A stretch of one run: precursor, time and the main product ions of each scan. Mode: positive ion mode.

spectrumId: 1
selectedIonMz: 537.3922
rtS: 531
mass_to_charge: [112.0784, 128.9538, 129.9876, 149.0900, 158.9720, 184.8951, 255.2509, 261.1280, 265.9433, 290.7964, 305.1741, 344.3199, 386.1987, 466.3312, 479.1054, 512.6700, 528.3766, 535.3256]
intensity: [61, 66, 61, 55, 70, 58, 55, 77, 61, 55, 56, 53, 56, 75, 100, 58, 67, 59]

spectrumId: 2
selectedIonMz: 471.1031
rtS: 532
mass_to_charge: [116.0553, 135.0083, 158.0924, 172.1133, 173.1170, 174.1119, 184.8978, 200.9592, 209.0839, 300.0085, 301.1299, 314.2071, 352.1418, 361.2081, 416.1480, 469.3016, 469.3354, 469.3761]
intensity: [41, 17, 16, 100, 12, 17, 13, 16, 11, 17, 13, 13, 14, 14, 12, 27, 13, 13]

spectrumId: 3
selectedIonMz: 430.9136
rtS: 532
mass_to_charge: [101.0547, 158.9578, 160.9759, 161.0213, 212.1138, 216.1242, 221.8113, 226.9527, 227.1221, 261.1065, 292.8977, 303.0984, 310.2786, 311.2965, 312.2989, 313.3045, 429.2257, 429.3178]
intensity: [47, 100, 46, 32, 50, 41, 36, 41, 35, 39, 34, 53, 41, 57, 46, 44, 45, 86]

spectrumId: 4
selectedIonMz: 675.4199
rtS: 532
mass_to_charge: [161.1224, 219.1161, 252.8821, 265.9579, 279.1349, 291.1291, 315.1604, 407.9627, 477.1383, 495.2477, 551.3268, 563.3884, 607.4044, 621.4454, 640.0750, 663.4559, 673.4615, 675.4164]
intensity: [27, 23, 20, 42, 20, 23, 21, 24, 21, 31, 30, 24, 36, 22, 27, 28, 21, 100]

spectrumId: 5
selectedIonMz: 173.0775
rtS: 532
mass_to_charge: [103.0392, 115.0521, 141.0574, 145.0749, 154.0593, 155.0614, 156.0847, 156.1340, 157.0816, 158.0924, 159.0897, 159.8616, 160.0934, 171.0870]
intensity: [43, 28, 36, 79, 45, 42, 64, 9, 51, 29, 100, 12, 46, 46]

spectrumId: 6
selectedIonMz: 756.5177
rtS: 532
mass_to_charge: [158.9620, 222.1909, 265.1227, 302.1393, 472.2796, 473.2205, 532.2982, 655.3126, 685.4499, 687.4396, 695.4453, 696.5403, 697.5148, 711.3688, 712.3791, 713.3710, 714.3810, 736.1399]
intensity: [36, 28, 28, 40, 71, 27, 27, 43, 27, 38, 28, 40, 27, 54, 100, 67, 27, 28]

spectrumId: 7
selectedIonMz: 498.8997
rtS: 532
mass_to_charge: [107.9617, 109.0606, 128.9583, 158.9636, 159.9673, 173.1185, 177.1272, 199.1294, 200.8548, 223.2096, 226.9554, 241.1760, 252.8874, 273.9846, 372.7108, 458.3328, 496.3330, 496.3885]
intensity: [42, 36, 33, 100, 36, 35, 34, 49, 36, 41, 32, 32, 35, 32, 31, 39, 60, 78]

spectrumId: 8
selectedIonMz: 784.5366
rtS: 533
mass_to_charge: [106.0637, 122.0950, 124.0851, 129.9819, 135.0016, 175.9450, 226.9494, 229.9654, 279.0848, 297.1010, 495.2814, 551.3290, 603.4180, 607.3881, 682.0677, 729.5196, 781.1848, 782.1864]
intensity: [7, 100, 10, 7, 7, 7, 17, 7, 13, 8, 7, 7, 8, 12, 8, 9, 15, 20]

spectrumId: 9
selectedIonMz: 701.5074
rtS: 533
mass_to_charge: [158.9626, 185.0764, 190.1717, 226.9501, 265.2003, 299.9052, 320.1619, 347.1990, 362.9803, 451.1680, 565.3455, 565.4370, 567.4155, 589.3884, 590.3959, 699.3732, 699.9736, 701.5105]
intensity: [30, 19, 25, 77, 25, 20, 18, 18, 20, 18, 18, 21, 21, 23, 30, 24, 20, 100]

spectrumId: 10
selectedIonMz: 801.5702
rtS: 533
mass_to_charge: [107.9658, 123.0801, 129.9842, 136.1149, 158.9645, 226.9518, 257.1591, 326.9498, 335.2104, 351.1040, 351.1301, 384.0657, 455.3418, 541.1066, 729.9908, 756.9453, 799.5787, 801.5653]
intensity: [22, 24, 25, 29, 29, 33, 26, 25, 23, 25, 25, 26, 23, 32, 27, 26, 24, 100]

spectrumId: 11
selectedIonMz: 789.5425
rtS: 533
mass_to_charge: [124.0871, 130.1572, 132.9830, 156.9906, 158.9628, 207.1042, 226.9514, 233.0743, 306.1323, 447.9144, 505.2788, 617.4014, 728.5320, 731.5941, 785.5594, 786.5585, 787.5365, 789.5493]
intensity: [47, 47, 33, 32, 47, 41, 77, 32, 39, 37, 40, 34, 42, 41, 32, 36, 31, 100]

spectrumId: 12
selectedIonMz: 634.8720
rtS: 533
mass_to_charge: [122.0885, 135.0035, 142.9428, 158.9630, 162.9490, 184.8842, 212.1542, 214.9669, 226.9525, 235.1006, 245.0800, 253.2260, 283.2666, 307.2008, 311.2994, 393.2315, 630.8929, 632.4362]
intensity: [31, 33, 31, 100, 31, 33, 30, 32, 85, 36, 38, 35, 82, 33, 43, 39, 40, 43]

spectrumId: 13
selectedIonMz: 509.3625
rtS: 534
mass_to_charge: [126.9695, 129.9812, 141.1369, 151.0910, 199.0861, 223.1340, 226.9288, 318.0058, 329.1682, 372.1636, 373.1429, 383.4126, 397.2299, 452.2698, 506.3286, 507.3263, 507.4303, 509.3575]
intensity: [44, 41, 42, 49, 42, 52, 45, 40, 45, 41, 39, 44, 39, 45, 86, 65, 53, 100]

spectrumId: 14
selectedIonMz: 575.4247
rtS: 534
mass_to_charge: [109.0371, 226.9408, 240.9629, 241.1993, 254.0521, 275.2000, 301.2180, 319.1070, 341.1527, 351.1741, 371.1618, 463.2886, 464.3003, 517.3192, 529.4584, 573.3339, 573.4285, 575.4265]
intensity: [14, 13, 14, 15, 13, 13, 14, 13, 13, 25, 15, 35, 21, 15, 13, 14, 18, 100]

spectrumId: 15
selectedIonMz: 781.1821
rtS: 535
mass_to_charge: [107.0757, 107.9652, 111.0875, 122.0953, 127.9988, 132.9846, 226.9473, 406.8917, 427.8553, 532.7885, 579.7678, 647.5556, 664.4542, 777.6096, 779.4694, 779.5169, 779.6089, 781.1808]
intensity: [18, 19, 18, 52, 25, 19, 42, 21, 18, 19, 18, 26, 18, 21, 19, 24, 19, 100]

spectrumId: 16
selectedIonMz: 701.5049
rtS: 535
mass_to_charge: [108.1038, 115.1155, 158.9598, 226.9498, 227.0638, 263.0834, 273.1436, 302.1099, 331.1687, 333.0876, 359.0267, 362.9254, 432.2208, 462.4255, 566.4268, 627.6294, 669.4606, 699.5739]
intensity: [23, 24, 41, 100, 26, 29, 25, 24, 24, 24, 23, 27, 23, 25, 26, 24, 35, 33]

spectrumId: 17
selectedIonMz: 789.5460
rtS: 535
mass_to_charge: [122.0980, 123.0950, 226.9490, 233.0774, 235.0994, 249.1492, 261.0793, 270.9834, 279.0889, 447.9163, 559.3625, 675.4580, 711.8180, 727.5203, 730.5182, 736.8432, 787.5410, 789.5476]
intensity: [68, 43, 100, 46, 46, 69, 47, 43, 61, 44, 44, 49, 44, 65, 53, 44, 92, 76]

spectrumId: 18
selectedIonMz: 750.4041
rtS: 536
mass_to_charge: [269.0974, 315.0580, 331.1470, 387.2062, 487.1841, 489.1848, 653.3163, 654.3149, 655.3029, 693.3486, 694.3513, 695.3463, 696.3474, 709.3793, 710.3848, 711.3792, 712.3831, 713.3860]
intensity: [3, 3, 5, 4, 5, 4, 8, 3, 4, 27, 9, 13, 5, 100, 51, 49, 20, 7]

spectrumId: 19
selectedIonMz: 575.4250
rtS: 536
mass_to_charge: [134.9987, 201.1705, 215.1271, 225.1163, 292.0155, 312.3323, 336.9248, 351.2266, 371.1562, 398.9628, 422.2475, 461.0415, 463.3030, 464.3045, 474.2419, 517.4142, 573.3915, 575.4250]
intensity: [11, 11, 10, 10, 13, 11, 13, 11, 22, 11, 11, 13, 39, 18, 11, 12, 18, 100]

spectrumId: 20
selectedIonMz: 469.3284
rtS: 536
mass_to_charge: [116.0509, 129.9861, 154.9818, 172.1146, 173.1160, 189.0286, 208.0745, 284.7656, 286.0403, 323.1457, 329.1880, 399.2809, 451.2266, 466.2099, 467.3064, 467.3603, 467.4312, 469.3332]
intensity: [78, 51, 33, 100, 86, 48, 35, 39, 37, 50, 38, 51, 36, 41, 51, 71, 35, 57]

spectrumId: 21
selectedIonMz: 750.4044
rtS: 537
mass_to_charge: [226.9558, 331.1445, 387.2095, 487.1848, 489.1806, 631.4344, 653.3179, 654.3179, 655.3248, 693.3513, 694.3572, 695.3547, 696.3551, 709.3840, 710.3858, 711.3833, 712.3836, 713.3900]
intensity: [2, 2, 3, 3, 2, 3, 6, 3, 3, 27, 16, 13, 6, 100, 44, 51, 17, 3]

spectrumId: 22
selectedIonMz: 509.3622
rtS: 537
mass_to_charge: [123.1180, 185.0553, 226.9697, 236.9207, 329.1805, 341.1739, 341.2070, 372.1816, 436.1448, 464.0872, 469.3357, 470.3316, 474.5128, 493.0429, 506.3453, 507.3334, 507.3832, 509.3613]
intensity: [16, 19, 16, 16, 15, 16, 19, 15, 22, 18, 27, 17, 17, 19, 19, 23, 20, 100]

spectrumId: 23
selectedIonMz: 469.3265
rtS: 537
mass_to_charge: [105.9693, 112.0260, 116.0500, 128.1485, 129.9866, 170.1489, 172.1173, 173.1215, 189.0157, 204.0953, 249.1073, 268.0318, 291.2181, 311.2934, 329.1606, 351.2431, 358.2946, 425.1541]
intensity: [25, 19, 33, 24, 46, 17, 100, 18, 23, 16, 15, 17, 21, 18, 20, 17, 17, 16]

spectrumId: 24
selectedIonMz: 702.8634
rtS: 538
mass_to_charge: [158.9697, 181.0831, 226.9515, 230.9178, 309.0325, 317.1890, 362.9235, 446.3376, 463.2215, 477.2569, 534.3218, 548.4062, 594.4039, 656.8015, 669.4692, 699.5944, 699.7997, 700.4685]
intensity: [16, 12, 100, 12, 14, 12, 19, 12, 14, 12, 12, 12, 12, 12, 14, 13, 13, 16]

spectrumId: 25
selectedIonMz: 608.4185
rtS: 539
mass_to_charge: [226.9534, 283.2659, 315.0612, 317.0538, 318.0768, 334.0644, 335.0719, 357.1350, 451.1439, 517.3187, 565.2744, 566.2693, 605.4412, 606.3273, 606.3711, 606.4133, 606.8959, 608.4233]
intensity: [12, 14, 8, 12, 9, 7, 11, 7, 8, 8, 12, 13, 14, 7, 9, 9, 8, 100]

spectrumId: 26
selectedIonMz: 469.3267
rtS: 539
mass_to_charge: [116.0513, 128.1439, 128.9179, 129.9872, 143.0051, 172.0729, 172.1152, 197.9743, 208.0725, 226.2206, 268.0154, 274.1269, 286.0344, 329.1750, 399.1871, 466.4955, 466.5299, 469.3281]
intensity: [100, 30, 39, 60, 46, 31, 98, 38, 30, 32, 44, 30, 34, 51, 32, 37, 30, 76]

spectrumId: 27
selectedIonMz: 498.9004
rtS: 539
mass_to_charge: [122.0888, 158.9627, 158.9899, 162.9469, 183.0220, 226.9593, 248.2111, 259.0592, 291.1195, 293.1334, 295.0893, 346.9255, 406.2126, 456.3247, 457.3456, 496.8286, 497.3344]
intensity: [20, 100, 21, 26, 19, 25, 3, 24, 25, 23, 23, 3, 21, 22, 15, 33, 22]

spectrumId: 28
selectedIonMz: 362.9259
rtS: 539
mass_to_charge: [144.0782, 158.9614, 186.1344, 218.8632, 219.2580, 226.9563, 234.1227, 266.1646, 271.1428, 299.7644, 305.1538, 318.0651, 330.0675, 345.1521, 347.1517, 360.3620, 361.1824, 361.3791]
intensity: [51, 100, 40, 49, 28, 86, 42, 23, 21, 38, 18, 23, 37, 38, 34, 37, 36, 65]

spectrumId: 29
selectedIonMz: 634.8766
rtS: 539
mass_to_charge: [157.0833, 158.9613, 171.0848, 177.0137, 226.9544, 253.0969, 255.2419, 311.2914, 329.2400, 367.9010, 382.2240, 422.3351, 428.6577, 509.0002, 565.4276, 591.3458, 631.4405, 633.3438]
intensity: [26, 68, 24, 30, 100, 28, 27, 23, 24, 23, 28, 24, 24, 24, 33, 26, 25, 30]

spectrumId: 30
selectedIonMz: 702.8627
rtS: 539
mass_to_charge: [122.0984, 158.9632, 163.1044, 226.9508, 227.9604, 228.9590, 276.9947, 308.1548, 313.3099, 342.2739, 345.1627, 404.0493, 501.2660, 520.0385, 590.3830, 669.4762, 670.0016, 700.4261]
intensity: [17, 51, 12, 100, 11, 12, 11, 12, 13, 11, 12, 13, 11, 11, 14, 11, 11, 12]

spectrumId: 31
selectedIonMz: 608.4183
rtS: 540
mass_to_charge: [226.9478, 241.9675, 242.9531, 273.0735, 283.2630, 289.0995, 317.0567, 319.0329, 333.0717, 335.0619, 336.0716, 378.8912, 564.2693, 565.2689, 566.2757, 603.4175, 605.4156, 608.4209]
intensity: [3, 3, 6, 4, 5, 4, 12, 4, 4, 17, 3, 4, 5, 8, 12, 3, 4, 100]

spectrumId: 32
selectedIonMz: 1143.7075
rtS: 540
mass_to_charge: [126.1483, 158.9576, 174.0517, 219.1747, 226.9526, 232.8961, 265.9557, 339.1316, 342.1180, 430.9132, 498.9141, 565.1605, 565.4235, 583.8895, 718.2021, 852.4086, 1124.4176, 1143.7119]
intensity: [16, 22, 20, 18, 44, 16, 16, 16, 19, 19, 16, 16, 25, 20, 15, 16, 15, 100]

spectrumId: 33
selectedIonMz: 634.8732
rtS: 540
mass_to_charge: [98.0343, 140.0401, 156.9979, 157.0802, 158.9628, 161.0968, 180.0527, 216.9322, 226.9503, 230.9381, 283.2607, 362.9269, 368.7668, 474.3218, 500.9166, 501.4335, 531.4409, 632.4385]
intensity: [14, 12, 24, 11, 39, 16, 13, 12, 100, 13, 18, 17, 14, 13, 14, 12, 14, 13]

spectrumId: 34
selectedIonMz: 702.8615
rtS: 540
mass_to_charge: [122.0962, 158.9637, 173.1025, 205.0852, 226.9528, 227.9564, 306.1479, 362.9114, 362.9253, 371.1799, 403.2481, 430.9113, 502.3386, 505.3095, 550.4133, 591.1307, 591.3980, 669.4532]
intensity: [24, 79, 17, 14, 100, 15, 15, 20, 18, 17, 14, 21, 17, 17, 16, 15, 18, 32]

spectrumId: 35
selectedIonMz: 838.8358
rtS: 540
mass_to_charge: [106.9526, 107.9677, 158.9641, 163.1089, 173.0754, 216.9234, 226.9515, 228.9548, 243.9406, 294.9388, 362.9285, 363.9244, 430.9070, 660.4766, 702.8593, 758.4786, 758.7801, 758.8514]
intensity: [14, 12, 34, 13, 16, 13, 100, 13, 14, 15, 34, 18, 43, 13, 12, 17, 13, 13]

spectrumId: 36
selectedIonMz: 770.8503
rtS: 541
mass_to_charge: [108.0801, 158.9637, 160.9706, 190.1386, 194.9940, 204.1769, 221.9710, 226.9517, 228.9672, 294.9327, 303.9336, 362.9253, 363.9211, 380.9862, 473.0661, 559.3179, 606.3202, 620.8442]
intensity: [13, 35, 10, 11, 10, 11, 10, 100, 10, 20, 10, 21, 10, 12, 10, 12, 11, 10]

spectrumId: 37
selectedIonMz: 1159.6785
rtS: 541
mass_to_charge: [158.9641, 195.0830, 204.9997, 218.9302, 226.9483, 265.9656, 399.2055, 401.9143, 405.1168, 430.9281, 457.8634, 524.8269, 628.4052, 797.4464, 845.9417, 847.7488, 1155.7915, 1159.6772]
intensity: [52, 37, 31, 48, 31, 35, 32, 45, 34, 32, 31, 31, 31, 37, 36, 32, 34, 100]

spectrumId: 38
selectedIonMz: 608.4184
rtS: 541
mass_to_charge: [158.9617, 191.1407, 219.0963, 238.1005, 241.9596, 255.2344, 301.0226, 316.0663, 317.0567, 319.0393, 333.0661, 335.0688, 336.0668, 523.2023, 565.2680, 605.4213, 606.4056, 608.4157]
intensity: [4, 3, 3, 4, 3, 3, 7, 4, 11, 4, 7, 10, 7, 4, 8, 4, 4, 100]

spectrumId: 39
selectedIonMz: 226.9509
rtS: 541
mass_to_charge: [117.0652, 141.0547, 156.0863, 161.9542, 167.0597, 168.0620, 170.8524, 179.0658, 182.0934, 185.1031, 196.0932, 209.0949, 210.1121, 210.1351, 211.1173, 225.0177, 225.1103, 225.1405]
intensity: [69, 63, 51, 48, 68, 49, 73, 61, 63, 45, 100, 51, 46, 62, 55, 48, 72, 58]

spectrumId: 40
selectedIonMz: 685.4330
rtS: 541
mass_to_charge: [216.9232, 227.9562, 271.0151, 298.9228, 311.2985, 362.9342, 371.1668, 411.2325, 423.2336, 443.2040, 468.2232, 619.2874, 624.8074, 651.0623, 654.4133, 654.8615, 683.4279, 685.4321]
intensity: [8, 6, 6, 7, 19, 6, 6, 8, 8, 6, 7, 7, 6, 6, 6, 7, 9, 100]

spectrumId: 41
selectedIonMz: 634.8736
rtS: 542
mass_to_charge: [106.9278, 155.0561, 158.9625, 226.9539, 283.2612, 285.1384, 287.1990, 294.9461, 421.3276, 474.3137, 475.3028, 519.8909, 521.3020, 577.3713, 587.4388, 598.3819, 614.3739, 633.3538]
intensity: [20, 20, 72, 100, 20, 18, 19, 20, 18, 28, 21, 18, 27, 18, 17, 20, 20, 17]

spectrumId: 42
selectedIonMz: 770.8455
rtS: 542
mass_to_charge: [97.8825, 107.9842, 158.9655, 186.1134, 226.9496, 227.9441, 243.9342, 245.1450, 294.9365, 295.1495, 343.1272, 347.1873, 352.3800, 362.9268, 371.1974, 393.1677, 418.0087, 444.3025]
intensity: [13, 15, 49, 15, 100, 13, 13, 17, 17, 12, 14, 13, 14, 16, 15, 13, 19, 13]

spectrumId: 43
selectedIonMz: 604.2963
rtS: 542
mass_to_charge: [129.9877, 219.0927, 299.0280, 315.0554, 317.0534, 319.0377, 333.0654, 334.0706, 335.0680, 521.2474, 530.3775, 537.3931, 549.2430, 563.2713, 564.2704, 565.2615, 566.2656, 601.4681]
intensity: [18, 23, 33, 100, 46, 25, 55, 23, 28, 12, 14, 16, 11, 69, 21, 36, 14, 12]

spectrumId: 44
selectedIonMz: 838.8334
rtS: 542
mass_to_charge: [129.9873, 158.9644, 173.0766, 181.1117, 226.9526, 257.1682, 362.9261, 392.8566, 401.9937, 430.0786, 430.9151, 434.9132, 438.8528, 473.3233, 565.4426, 566.8456, 627.8708, 835.4909]
intensity: [8, 47, 8, 8, 100, 10, 15, 8, 8, 8, 16, 8, 8, 10, 13, 8, 9, 9]

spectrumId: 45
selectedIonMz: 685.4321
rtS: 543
mass_to_charge: [123.0956, 148.1170, 152.9570, 158.9604, 160.9683, 162.9414, 173.0765, 206.9710, 210.9501, 228.9886, 283.2625, 306.1345, 311.2950, 442.1958, 495.2804, 637.7457, 683.4379, 685.4343]
intensity: [8, 8, 7, 7, 7, 8, 8, 7, 7, 8, 10, 9, 9, 8, 9, 9, 8, 100]

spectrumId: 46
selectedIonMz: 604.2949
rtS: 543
mass_to_charge: [158.9620, 219.0945, 226.9524, 237.1073, 259.0042, 299.0222, 301.0226, 315.0567, 316.0570, 317.0518, 333.0668, 334.0697, 335.0676, 521.2289, 549.2440, 563.2731, 564.2726, 565.2758]
intensity: [22, 30, 22, 40, 31, 68, 17, 86, 25, 28, 82, 23, 28, 30, 18, 100, 53, 48]

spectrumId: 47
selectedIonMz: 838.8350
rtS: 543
mass_to_charge: [158.9618, 173.0739, 175.1259, 176.1141, 226.0525, 226.9514, 227.9557, 239.1433, 344.2349, 359.1381, 362.9247, 366.9197, 388.0274, 417.9161, 430.9186, 498.9061, 602.4214, 728.4970]
intensity: [36, 13, 19, 12, 15, 100, 17, 11, 11, 11, 54, 13, 17, 14, 36, 11, 11, 11]

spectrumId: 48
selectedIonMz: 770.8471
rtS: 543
mass_to_charge: [108.0807, 134.9990, 158.9627, 159.9623, 160.9657, 173.0163, 181.0131, 183.1078, 226.8402, 226.9522, 264.1190, 265.9547, 285.2097, 294.9451, 360.9547, 362.9296, 433.2721, 740.3959]
intensity: [27, 14, 54, 13, 14, 11, 12, 12, 12, 100, 13, 11, 15, 17, 12, 32, 13, 12]

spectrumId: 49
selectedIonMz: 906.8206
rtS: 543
mass_to_charge: [158.9628, 167.0704, 225.0929, 226.9514, 230.0923, 242.9263, 285.1011, 312.3153, 333.9437, 350.1315, 362.9250, 387.0087, 430.9153, 431.9192, 498.8881, 849.0371, 903.5647, 903.6048]
intensity: [37, 12, 11, 100, 12, 12, 14, 12, 16, 14, 42, 12, 14, 15, 13, 12, 16, 12]

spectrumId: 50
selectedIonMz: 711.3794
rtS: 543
mass_to_charge: [122.0964, 123.0865, 130.1638, 158.9690, 226.9469, 227.2151, 288.1381, 303.1469, 335.0976, 356.0706, 418.2701, 431.9308, 474.3139, 507.1463, 531.3775, 667.5347, 708.4804, 709.3789]
intensity: [79, 69, 42, 50, 100, 50, 44, 47, 46, 42, 43, 43, 52, 41, 42, 44, 64, 58]

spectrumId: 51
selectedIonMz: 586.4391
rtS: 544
mass_to_charge: [107.9638, 121.1075, 158.9645, 184.0490, 190.0648, 226.9564, 229.1452, 362.1893, 363.1965, 418.2520, 419.2527, 474.3109, 475.3175, 530.3867, 566.3306, 583.0009, 584.3618, 584.6793]
intensity: [25, 27, 36, 21, 23, 23, 23, 51, 26, 46, 33, 100, 22, 29, 22, 24, 22, 22]

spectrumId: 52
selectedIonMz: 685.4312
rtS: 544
mass_to_charge: [105.0740, 106.9512, 128.9521, 129.9871, 226.9488, 250.2085, 251.8388, 265.9634, 269.2133, 276.9390, 281.9263, 311.2940, 313.3024, 439.9072, 458.8292, 469.9291, 472.5474, 683.4233]
intensity: [50, 48, 41, 42, 86, 42, 52, 45, 47, 45, 52, 80, 49, 53, 42, 44, 43, 100]

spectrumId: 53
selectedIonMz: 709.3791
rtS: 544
mass_to_charge: [122.0955, 123.0981, 215.1343, 226.9575, 243.8892, 301.0311, 311.2923, 331.1576, 334.1707, 372.1785, 388.0880, 495.2915, 530.3865, 607.3829, 671.4103, 682.7730, 707.4581, 709.3785]
intensity: [100, 39, 22, 61, 25, 26, 20, 23, 25, 23, 21, 25, 21, 23, 21, 28, 27, 43]

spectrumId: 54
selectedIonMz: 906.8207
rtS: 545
mass_to_charge: [158.9619, 209.2258, 226.9547, 230.1446, 268.0161, 282.1636, 303.0304, 306.9791, 321.3220, 331.1166, 362.9357, 390.2946, 428.7988, 430.9135, 498.9086, 564.4401, 565.4241, 566.9011]
intensity: [21, 10, 100, 15, 12, 11, 10, 10, 12, 11, 49, 10, 10, 21, 29, 11, 16, 11]

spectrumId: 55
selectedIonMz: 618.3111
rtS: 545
mass_to_charge: [177.0909, 237.1039, 238.1082, 271.0764, 299.0284, 301.0320, 315.0597, 316.0640, 317.0543, 333.0721, 334.0765, 335.0670, 343.2253, 521.2285, 521.3022, 522.2327, 523.2275, 524.2195]
intensity: [13, 22, 12, 24, 38, 12, 100, 20, 31, 58, 23, 19, 18, 35, 13, 12, 22, 16]

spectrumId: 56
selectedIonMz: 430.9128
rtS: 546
mass_to_charge: [129.9870, 131.0534, 158.9685, 159.0579, 160.9916, 176.1385, 184.8904, 226.9570, 283.2578, 299.1483, 310.7111, 311.2956, 312.2920, 313.3289, 358.1895, 427.3490, 429.2685, 429.3204]
intensity: [36, 26, 100, 17, 22, 30, 26, 95, 22, 38, 26, 67, 34, 26, 36, 19, 31, 25]

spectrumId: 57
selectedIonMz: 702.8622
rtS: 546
mass_to_charge: [106.9943, 122.0982, 129.9893, 158.9646, 164.9221, 219.1375, 226.9520, 227.9607, 229.9754, 266.9449, 277.8338, 290.1360, 345.1341, 358.8566, 362.9315, 373.0619, 473.9066, 639.4782]
intensity: [9, 20, 9, 38, 8, 8, 100, 8, 8, 9, 9, 9, 8, 8, 21, 8, 9, 9]

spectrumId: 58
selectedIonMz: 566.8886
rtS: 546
mass_to_charge: [101.0311, 120.9918, 138.0927, 148.1151, 158.9659, 160.9663, 226.9528, 228.9547, 230.2471, 250.1485, 262.9600, 310.3007, 310.3288, 311.2937, 320.2737, 563.3798, 565.3322, 565.3757]
intensity: [25, 26, 20, 22, 90, 20, 100, 25, 20, 25, 27, 21, 20, 22, 21, 39, 25, 28]

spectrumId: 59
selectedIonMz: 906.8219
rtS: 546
mass_to_charge: [158.9650, 197.9718, 201.0728, 226.9514, 260.0119, 283.2758, 316.3604, 346.0147, 347.1337, 349.1279, 362.9275, 363.9255, 377.2832, 430.9185, 498.9048, 566.4227, 567.8969, 903.5741]
intensity: [56, 16, 14, 100, 15, 17, 16, 15, 15, 26, 69, 32, 15, 45, 21, 20, 15, 22]

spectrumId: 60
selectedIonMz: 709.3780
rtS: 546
mass_to_charge: [100.0532, 122.0942, 123.0984, 158.9600, 166.0487, 190.1203, 226.9518, 234.9094, 356.0569, 371.1583, 383.1630, 430.9485, 495.2663, 522.1520, 586.4323, 646.5643, 693.3655, 706.4979]
intensity: [21, 100, 31, 32, 22, 21, 32, 23, 21, 21, 22, 22, 20, 20, 25, 23, 24, 22]

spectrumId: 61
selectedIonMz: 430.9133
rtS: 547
mass_to_charge: [95.0849, 99.0418, 158.9630, 184.9000, 222.0509, 226.9453, 258.2225, 309.2654, 309.2910, 311.2146, 311.2951, 312.2977, 313.3108, 361.1807, 365.1595, 429.1792, 429.2287, 429.3029]
intensity: [30, 40, 96, 41, 23, 34, 28, 17, 53, 28, 100, 35, 27, 38, 39, 41, 34, 20]

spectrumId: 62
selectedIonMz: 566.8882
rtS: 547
mass_to_charge: [111.9686, 149.0483, 158.9114, 158.9645, 159.9669, 196.0876, 226.9517, 227.9458, 228.9459, 282.2821, 362.9247, 372.1759, 523.2500, 563.3813, 564.3821, 564.6159, 565.1121, 565.3350]
intensity: [21, 19, 16, 56, 15, 21, 100, 17, 22, 17, 22, 22, 20, 29, 31, 17, 29, 16]

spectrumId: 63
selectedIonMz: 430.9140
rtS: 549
mass_to_charge: [122.1003, 158.9641, 160.8296, 174.1703, 184.8872, 203.0499, 205.1228, 226.9544, 264.2714, 271.1589, 311.2957, 312.3043, 312.7731, 315.8748, 361.1593, 366.1923, 411.4439, 429.3280]
intensity: [39, 100, 15, 41, 34, 32, 37, 19, 28, 20, 96, 32, 20, 15, 22, 33, 16, 40]

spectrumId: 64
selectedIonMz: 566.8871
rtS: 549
mass_to_charge: [158.1201, 158.9654, 161.0139, 176.9791, 215.1342, 217.0940, 226.9505, 227.0203, 230.9296, 284.2763, 298.9170, 326.3101, 343.2758, 513.2926, 537.3085, 538.8044, 563.3887, 563.4409]
intensity: [18, 97, 18, 25, 23, 19, 100, 19, 19, 24, 19, 17, 22, 22, 22, 21, 27, 18]

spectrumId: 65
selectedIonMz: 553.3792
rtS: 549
mass_to_charge: [147.9574, 207.1001, 265.9630, 283.2738, 285.2738, 298.3448, 311.2964, 369.2036, 370.2216, 513.4639, 528.2948, 536.5522, 550.3555, 550.6282, 550.9393, 551.2197, 551.3849, 551.6351]
intensity: [51, 43, 66, 47, 56, 96, 44, 53, 64, 49, 47, 43, 44, 83, 48, 60, 79, 100]

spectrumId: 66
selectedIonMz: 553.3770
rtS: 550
mass_to_charge: [166.0868, 182.9519, 215.0111, 216.9270, 216.9885, 226.9458, 265.1037, 296.3418, 298.3496, 312.2455, 329.2434, 370.1643, 435.2263, 527.9703, 528.9495, 550.6265, 551.3271, 551.6313]
intensity: [34, 32, 29, 26, 29, 25, 37, 29, 26, 30, 27, 26, 29, 29, 39, 100, 26, 51]

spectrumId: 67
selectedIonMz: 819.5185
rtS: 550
mass_to_charge: [133.0338, 143.0834, 183.0758, 207.1289, 226.9514, 233.0852, 259.1007, 277.1058, 286.8932, 290.1659, 323.1114, 337.1234, 430.9104, 434.8734, 759.5032, 816.5162, 817.5858, 819.5126]
intensity: [39, 40, 41, 44, 75, 47, 39, 72, 45, 53, 43, 39, 45, 44, 53, 48, 39, 100]

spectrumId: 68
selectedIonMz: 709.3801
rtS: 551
mass_to_charge: [123.1112, 178.9145, 208.1698, 236.8957, 269.0946, 280.1401, 309.0319, 312.3014, 340.3612, 352.9940, 379.9155, 423.3413, 480.0210, 661.4144, 689.0411, 706.4990, 706.5526, 707.4855]
intensity: [39, 40, 56, 45, 48, 49, 41, 39, 44, 59, 44, 42, 41, 54, 51, 39, 46, 100]

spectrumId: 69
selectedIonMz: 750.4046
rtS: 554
mass_to_charge: [315.0606, 333.0732, 471.1517, 487.2042, 489.1802, 521.2209, 523.2187, 631.4127, 653.3218, 654.3107, 693.3478, 694.3503, 695.3506, 696.3428, 709.3787, 710.3823, 711.3818, 712.3827]
intensity: [7, 5, 7, 6, 7, 5, 6, 5, 6, 6, 22, 18, 16, 7, 100, 47, 61, 13]

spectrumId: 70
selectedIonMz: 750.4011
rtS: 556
mass_to_charge: [387.2094, 458.4337, 487.1745, 521.2211, 631.4227, 632.4371, 653.3198, 655.3152, 678.7953, 693.3485, 693.4501, 694.3469, 695.3503, 696.3393, 709.3757, 710.3818, 711.3801, 712.3776]
intensity: [8, 6, 7, 7, 9, 11, 14, 9, 6, 20, 6, 6, 13, 7, 100, 47, 58, 17]

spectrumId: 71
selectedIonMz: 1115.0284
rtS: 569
mass_to_charge: [148.1920, 167.0728, 174.0072, 176.0241, 192.0191, 194.0349, 194.1585, 195.0358, 196.0336, 197.0423, 204.0434, 319.1441, 658.9434, 730.6145, 852.4208, 899.5485, 910.3856, 940.3362]
intensity: [9, 9, 8, 14, 15, 100, 9, 26, 56, 12, 21, 10, 10, 9, 16, 9, 9, 7]

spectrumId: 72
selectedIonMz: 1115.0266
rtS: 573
mass_to_charge: [119.8991, 152.9863, 194.0129, 194.0348, 195.0330, 196.0313, 197.7665, 205.9669, 208.2584, 405.8503, 545.7506, 651.6064, 737.9057, 764.5863, 794.0889, 889.4344, 936.2631, 953.6388]
intensity: [8, 8, 16, 100, 17, 92, 10, 12, 9, 20, 13, 17, 11, 11, 9, 7, 11, 13]

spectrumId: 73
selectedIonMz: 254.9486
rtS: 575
mass_to_charge: [97.9357, 100.9605, 113.9592, 121.0196, 132.9025, 133.9877, 149.9097, 155.8875, 165.8961, 167.9161, 170.9226, 174.8928, 183.9138, 184.9758, 185.9299, 216.8587, 231.8886, 250.8494]
intensity: [45, 50, 39, 42, 42, 35, 47, 34, 38, 42, 30, 34, 41, 42, 46, 100, 38, 31]

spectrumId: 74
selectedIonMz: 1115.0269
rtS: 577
mass_to_charge: [97.9967, 136.8644, 143.1806, 155.0288, 158.9672, 192.0203, 194.0359, 195.0388, 196.0318, 197.0364, 202.0134, 204.0260, 211.9944, 819.6528, 893.5042, 903.6347, 974.4259, 1001.9482]
intensity: [12, 14, 17, 12, 15, 17, 100, 14, 38, 9, 9, 10, 17, 9, 12, 8, 9, 11]

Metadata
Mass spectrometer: maXis
Material: natural product library compound MLS001140934
Method: Bruker maXis qTOF, positive ESI, C18 reversed phase LC-MS/MS
Run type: standard
Title: NIH Natural Products Library
